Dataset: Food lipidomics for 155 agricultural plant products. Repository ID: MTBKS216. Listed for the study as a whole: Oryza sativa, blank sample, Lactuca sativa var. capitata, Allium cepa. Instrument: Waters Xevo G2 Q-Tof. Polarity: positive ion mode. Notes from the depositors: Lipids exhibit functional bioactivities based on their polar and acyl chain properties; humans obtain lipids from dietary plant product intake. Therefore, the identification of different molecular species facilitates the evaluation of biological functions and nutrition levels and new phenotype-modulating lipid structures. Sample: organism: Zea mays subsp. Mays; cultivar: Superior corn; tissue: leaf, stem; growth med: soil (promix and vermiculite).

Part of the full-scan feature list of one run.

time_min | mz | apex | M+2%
8.68 | 722.6952 | 1.9e3 | -
8.68 | 190.9577 | 1.7e3 | -
8.68 | 965.8260 | 8.8e2 | -
8.69 | 966.8264 | 1.5e3 | -
8.69 | 449.3301 | 8.6e2 | -
8.69 | 784.5559 | 6.2e2 | -
8.69 | 828.7334 | 5.7e2 | -
8.69 | 903.8283 | 4.8e2 | -
8.71 | 863.7951 | 1.7e3 | -
8.71 | 794.7296 | 1.4e3 | -
8.71 | 1050.9064 | 1.2e3 | -
8.71 | 896.8003 | 1.2e3 | -
8.71 | 691.5131 | 7.7e2 | -
8.71 | 485.4267 | 5.9e2 | -
8.71 | 723.7186 | 5.1e2 | -
8.71 | 998.8487 | 4.7e2 | -
8.72 | 863.7783 | 1.8e3 | -
8.72 | 828.6999 | 1.7e3 | -
8.72 | 925.8394 | 1.5e3 | -
8.72 | 997.8304 | 1.4e3 | -
8.72 | 977.7976 | 1.0e3 | -
8.72 | 767.6650 | 1.0e3 | -
8.72 | 267.1413 | 7.3e2 | -
8.72 | 766.6605 | 6.9e2 | -
8.72 | 966.8017 | 6.5e2 | -
8.72 | 825.6834 | 6.4e2 | -
8.72 | 719.4591 | 5.6e2 | -
8.72 | 241.7049 | 4.9e2 | -
8.73 | 147.9344 | 2.1e3 | -
8.73 | 887.7832 | 1.8e3 | -
8.73 | 827.7057 | 1.8e3 | -
8.73 | 863.7631 | 1.8e3 | -
8.73 | 420.3206 | 1.5e3 | -
8.73 | 519.2911 | 1.1e3 | -
8.73 | 517.2933 | 1.0e3 | -
8.75 | 887.7961 | 2.1e3 | -
8.75 | 972.8494 | 1.8e3 | -
8.75 | 886.8040 | 1.5e3 | -
8.75 | 449.3407 | 1.0e3 | -
8.75 | 691.5016 | 9.5e2 | -
